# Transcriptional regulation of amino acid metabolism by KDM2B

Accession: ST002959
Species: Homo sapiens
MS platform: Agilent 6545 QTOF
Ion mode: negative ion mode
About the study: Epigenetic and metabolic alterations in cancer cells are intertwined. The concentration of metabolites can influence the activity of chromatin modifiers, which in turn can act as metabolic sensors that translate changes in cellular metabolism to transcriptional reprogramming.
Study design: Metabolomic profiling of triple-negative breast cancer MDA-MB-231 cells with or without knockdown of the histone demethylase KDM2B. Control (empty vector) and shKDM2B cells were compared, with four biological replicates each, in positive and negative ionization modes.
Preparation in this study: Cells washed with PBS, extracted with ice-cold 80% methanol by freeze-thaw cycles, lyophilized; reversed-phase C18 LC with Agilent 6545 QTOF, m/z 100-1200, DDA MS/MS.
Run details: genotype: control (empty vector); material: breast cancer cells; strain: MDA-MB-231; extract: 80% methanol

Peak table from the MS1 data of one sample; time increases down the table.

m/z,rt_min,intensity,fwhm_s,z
278.987,11.94,1.1e5,43,-
160.976,11.94,4.8e4,9,-
279.127,11.95,1.4e5,5,-
310.995,11.95,5.8e4,32,-
242.985,11.95,5.2e4,12,-
414.152,11.95,3.7e4,7,-
258.171,11.96,9.7e4,4,-
451.002,11.97,1.1e5,23,-
491.018,11.97,5.2e4,67,-
511.023,11.97,4.7e4,50,-
326.989,11.98,2.9e5,77,1
361.010,11.98,1.8e5,39,-
343.003,11.98,1.7e5,24,1
259.155,11.98,9.9e4,5,1
445.032,11.98,9.4e4,123,-
374.990,11.98,8.0e4,39,-
267.006,11.98,6.3e4,72,-
343.159,11.98,5.4e4,6,-
406.021,11.98,4.5e4,87,-
503.214,11.99,1.0e5,6,1
215.128,11.99,8.5e4,5,-
329.191,11.99,7.0e4,5,1
339.156,12.00,1.2e5,5,1
293.151,12.01,1.9e5,5,-
312.991,12.01,6.8e4,6,-
273.135,12.01,4.1e4,10,-
139.000,12.03,4.8e4,20,-
292.049,12.04,8.2e4,428,-
339.008,12.05,1.6e5,139,-
186.998,12.06,6.4e4,26,-
253.010,12.07,4.8e4,22,-
251.093,12.08,2.6e5,5,1
369.035,12.09,1.7e5,31,-
173.045,12.09,7.8e4,4,-
519.011,12.09,5.1e4,66,-
269.086,12.10,2.0e5,6,1
320.998,12.11,1.8e5,44,1
371.015,12.12,1.4e5,111,-
284.996,12.12,9.3e4,136,-
466.998,12.12,7.3e4,70,-
259.155,12.13,3.4e5,4,1
279.006,12.13,6.6e4,6,-
459.048,12.13,6.0e4,51,1
206.050,12.13,5.4e4,8,-
489.039,12.13,4.0e4,55,-
188.932,12.15,4.3e4,8,-
287.150,12.16,2.2e5,5,1
160.976,12.16,5.0e4,4,-
406.997,12.17,7.9e4,5,-
222.085,12.17,7.3e4,4,-
224.995,12.18,5.2e4,10,-
431.015,12.19,1.1e5,149,-
245.002,12.19,1.1e5,34,-
344.997,12.19,9.1e4,14,-
293.003,12.19,5.8e4,18,-
353.004,12.20,1.5e5,153,-
413.026,12.20,8.5e4,7,-
162.981,12.20,7.6e4,110,-
349.030,12.20,6.8e4,7,-
489.022,12.20,6.5e4,4,-
451.002,12.21,1.3e5,6,-
241.145,12.23,1.0e5,4,-
333.018,12.23,9.2e4,8,-
289.008,12.23,8.6e4,9,-
407.016,12.23,8.4e4,4,-
402.045,12.23,4.4e4,67,-
272.187,12.25,8.6e4,5,-
370.961,12.28,3.4e5,4,1
328.988,12.28,1.3e5,8,-
282.983,12.29,1.7e5,13,1
445.012,12.29,8.2e4,4,-
228.990,12.29,4.3e4,46,-
285.171,12.31,4.2e4,20,-
160.976,12.32,5.2e4,31,-
411.047,12.33,8.0e4,38,-
459.028,12.34,5.7e4,7,-
405.017,12.35,3.5e5,138,-
344.979,12.35,1.3e5,7,-
295.000,12.35,8.0e4,101,-
193.030,12.35,7.3e4,33,-
273.171,12.35,7.1e4,8,-
551.016,12.35,4.0e4,60,-
391.001,12.36,3.6e5,137,-
437.023,12.36,3.0e5,134,-
356.999,12.36,2.2e5,50,-
346.995,12.36,1.6e5,40,-
264.991,12.36,7.8e4,4,-
389.005,12.38,1.4e5,181,-
271.156,12.38,1.3e5,5,1
467.015,12.38,7.9e4,7,-
331.047,12.38,6.8e4,11,-
280.983,12.39,1.6e5,8,1
463.023,12.39,1.3e5,165,-
493.013,12.39,6.8e4,50,1
521.044,12.39,4.5e4,29,-
401.088,12.40,3.5e5,3,1
329.004,12.40,9.9e4,49,-
283.001,12.40,9.2e4,47,-
313.010,12.41,7.0e4,19,-
268.985,12.42,1.4e5,7,-
